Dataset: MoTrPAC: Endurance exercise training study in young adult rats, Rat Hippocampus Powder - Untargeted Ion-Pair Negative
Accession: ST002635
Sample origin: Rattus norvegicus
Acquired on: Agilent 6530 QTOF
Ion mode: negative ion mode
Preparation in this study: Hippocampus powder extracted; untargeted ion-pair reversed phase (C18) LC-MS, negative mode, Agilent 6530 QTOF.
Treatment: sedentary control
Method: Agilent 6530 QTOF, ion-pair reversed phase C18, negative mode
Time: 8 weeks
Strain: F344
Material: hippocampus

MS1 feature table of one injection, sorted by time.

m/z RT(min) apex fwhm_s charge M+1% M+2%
1094.015 16.54 2.0e3 9 2 74 -
494.331 16.54 1.5e3 9 - - -
1157.992 16.54 1.5e3 9 2 95 -
891.536 16.54 1.2e3 21 - - -
931.531 16.54 9.1e2 26 - - -
1083.024 16.56 3.2e3 9 2 113 -
396.146 16.58 1.3e3 22 - - -
748.484 16.58 1.3e3 17 - - -
851.538 16.59 1.0e3 20 - - -
880.523 16.61 1.4e3 15 - - -
685.491 16.61 1.0e3 7 - - -
929.113 16.61 9.6e2 64 - - -
849.535 16.63 1.6e3 19 - - -
762.537 16.63 1.0e3 7 1 77 -
556.983 16.63 9.2e2 31 - - -
962.541 16.64 1.9e3 12 1 54 -
904.556 16.64 1.0e3 11 - - -
571.373 16.66 9.9e2 13 1 48 -
885.608 16.66 9.3e2 20 - - -
589.390 16.68 1.4e3 39 - - -
934.515 16.68 1.2e3 8 - - -
963.489 16.69 9.5e2 20 - - -
805.570 16.71 9.6e2 9 - - -
651.404 16.74 1.1e3 7 - - -
417.322 16.76 3.1e3 8 1 37 -
415.323 16.76 1.9e3 8 - - -
933.544 16.76 1.2e3 41 - - -
1131.484 16.76 1.1e3 35 - - -
957.550 16.76 1.0e3 8 - - -
850.532 16.77 1.3e3 37 - - -
590.393 16.77 1.1e3 8 - - -
852.501 16.77 1.1e3 24 1 56 -
929.107 16.77 9.7e2 6 - - -
458.331 16.79 3.1e3 6 1 34 -
848.517 16.79 9.8e2 16 - - -
544.282 16.81 2.1e3 56 - - -
494.329 16.81 1.3e3 26 - - -
871.574 16.81 9.7e2 11 - - -
797.558 16.81 9.3e2 19 - - -
551.033 16.82 1.1e3 19 - - -
1094.014 16.82 9.9e2 13 - - -
762.537 16.84 1.6e3 11 - - -
846.554 16.84 1.2e3 4 - - -
589.389 16.84 1.2e3 8 - - -
474.978 16.84 1.1e3 38 - - -
885.597 16.84 9.9e2 6 - - -
873.571 16.86 1.1e3 23 - - -
820.607 16.87 1.4e3 25 - - -
812.584 16.87 1.1e3 5 - - -
901.589 16.87 9.6e2 31 1 67 -
1133.441 16.87 9.4e2 21 - - -
832.562 16.89 1.2e3 16 - - -
1083.524 16.91 2.1e3 9 - - -
878.525 16.91 1.7e3 14 - - -
484.276 16.91 1.2e3 12 - - -
915.532 16.91 9.1e2 18 - - -
768.524 16.92 1.6e3 27 - - -
613.384 16.92 1.3e3 11 - - -
544.421 16.92 1.2e3 6 - - -
903.464 16.92 1.1e3 8 2 94 -
923.865 16.92 1.1e3 25 - - -
851.538 16.92 9.7e2 7 - - -
610.407 16.92 9.0e2 18 - - -
706.549 16.94 1.4e3 11 - - -
713.625 16.94 1.3e3 9 1 46 -
1002.622 16.94 1.2e3 7 - - -
390.312 16.94 9.7e2 20 - - -
595.994 16.94 9.5e2 37 - - -
1018.011 16.96 3.2e3 8 2 83 -
794.586 16.96 2.2e3 31 - - -
955.655 16.96 1.3e3 17 - - -
463.289 16.96 1.1e3 6 - - -
414.329 16.96 1.1e3 10 - - -
914.572 16.96 1.1e3 17 - - -
842.583 16.96 9.4e2 14 - - -
1054.229 16.97 1.2e3 8 1 47 -
776.586 16.97 1.2e3 37 - - -
838.572 16.97 1.1e3 6 - - -
849.589 16.97 1.0e3 16 - - -
760.489 16.97 9.1e2 17 - - -
652.504 17.01 2.1e3 8 - - -
639.400 17.01 1.6e3 14 - - -
538.196 17.01 1.3e3 11 - - -
889.516 17.01 1.2e3 7 - - -
453.220 17.02 4.7e3 9 - - -
532.248 17.02 4.4e3 10 1 52 -
613.559 17.02 4.0e3 8 1 37 -
535.223 17.02 3.4e3 9 - - -
649.527 17.02 2.9e3 8 1 66 40
614.251 17.02 2.7e3 8 - - -
756.500 17.02 2.6e3 6 1 39 -
895.771 17.02 2.6e3 7 1 63 -
359.296 17.02 2.6e3 6 - - -
617.225 17.02 1.5e3 9 - - -
507.280 17.02 1.5e3 10 - - -
775.589 17.02 1.5e3 43 - - -
1014.853 17.02 1.5e3 9 - - -
636.424 17.02 1.3e3 20 - - -
873.776 17.02 1.1e3 6 - - -
977.775 17.02 1.0e3 6 - - -
1042.842 17.02 9.7e2 6 - - -
886.593 17.04 1.8e3 9 - - -
529.274 17.06 4.1e3 9 1 29 -
1029.873 17.06 3.0e3 16 1 102 75
510.253 17.06 2.2e3 10 - - -
431.226 17.06 1.8e3 13 1 39 -
734.506 17.06 1.7e3 10 1 55 -
611.277 17.06 1.5e3 10 - - -
620.201 17.06 1.4e3 10 - - -
653.504 17.06 1.3e3 7 - - -
513.228 17.06 1.3e3 9 - - -
1025.915 17.06 1.2e3 7 - - -
429.253 17.06 1.2e3 15 - - -
898.622 17.06 1.1e3 18 - - -
759.474 17.06 1.0e3 7 - - -
1015.824 17.06 9.9e2 5 - - -
425.276 17.07 2.8e3 11 - - -
428.251 17.07 2.2e3 12 - - -
465.176 17.07 2.1e3 8 - - -
427.275 17.07 9.6e2 8 - - -
874.778 17.07 9.3e2 6 - - -
410.162 17.07 9.2e2 34 - - -
762.583 17.09 1.7e3 6 1 52 -
957.973 17.09 1.6e3 13 - - -
255.233 17.09 1.4e3 13 - - -
947.970 17.11 2.3e3 11 2 73 -
847.553 17.11 1.1e3 26 - - -
827.582 17.11 9.8e2 9 - - -
937.479 17.12 1.5e3 18 - - -
977.912 17.14 2.4e3 6 1 61 35
615.535 17.14 1.9e3 6 - - -
958.964 17.14 1.7e3 9 2 97 -
565.347 17.14 1.3e3 7 - - -
572.312 17.14 1.2e3 16 - - -
960.608 17.14 1.1e3 9 - - -
889.519 17.14 1.1e3 9 - - -
889.573 17.14 9.7e2 10 - - -
391.284 17.16 2.1e3 8 - - -
564.344 17.16 2.1e3 9 - - -
394.257 17.16 1.8e3 7 - - -
957.473 17.16 1.7e3 10 - - -
857.559 17.16 1.0e3 7 - - -
1116.512 17.17 4.6e3 10 2 113 -
1137.509 17.17 1.9e3 11 2 114 -
937.978 17.17 1.4e3 9 - - -
955.646 17.17 1.3e3 25 - - -
814.532 17.17 9.3e2 8 - - -
1095.023 17.19 2.8e3 10 2 143 -
1158.998 17.19 2.0e3 11 2 104 -
1105.037 17.19 1.6e3 10 2 139 -
1076.504 17.19 1.1e3 17 - - -
545.280 17.19 9.6e2 18 - - -
446.330 17.21 4.3e3 9 1 29 -
744.611 17.21 1.4e3 10 - - -
783.551 17.21 1.3e3 20 - - -
836.624 17.21 1.0e3 5 - - -
915.531 17.21 1.0e3 11 - - -
748.606 17.21 1.0e3 20 - - -
740.514 17.21 9.5e2 19 - - -
738.507 17.22 9.6e2 11 - - -
853.564 17.22 9.1e2 8 - - -
627.566 17.24 1.5e3 12 - - -
960.594 17.24 1.2e3 14 - - -
1161.475 17.24 9.8e2 9 - - -
409.311 17.26 2.4e3 8 - - -
858.575 17.26 9.6e2 9 - - -
837.563 17.27 1.8e3 12 1 75 -
953.042 17.27 1.4e3 24 - - -
745.614 17.27 1.1e3 16 - - -
894.632 17.27 9.7e2 18 - - -
557.324 17.27 9.6e2 12 - - -
914.570 17.27 9.1e2 11 - - -
734.621 17.29 1.7e3 15 - - -
898.603 17.29 1.1e3 8 - - -
846.557 17.31 1.3e3 18 - - -
941.604 17.31 1.2e3 30 - - -
671.630 17.31 1.1e3 9 - - -
848.582 17.31 1.0e3 7 - - -
817.575 17.32 1.5e3 36 - - -
749.547 17.32 1.0e3 11 - - -
963.489 17.34 1.5e3 16 - - -
860.581 17.34 9.5e2 13 - - -
1097.035 17.36 9.7e2 5 2 98 -
570.331 17.36 9.4e2 14 - - -
1076.028 17.37 1.5e3 19 - - -
850.556 17.37 1.3e3 13 - - -
836.538 17.37 1.1e3 13 - - -
427.322 17.39 2.8e3 7 - - -
991.517 17.39 1.3e3 9 - - -
902.581 17.39 1.0e3 8 - - -
839.489 17.41 4.3e3 7 1 52 -
853.552 17.41 1.1e3 16 - - -
882.520 17.41 9.5e2 9 - - -
714.631 17.42 1.4e3 6 - - -
813.592 17.42 1.2e3 17 - - -
786.602 17.44 1.3e3 6 - - -
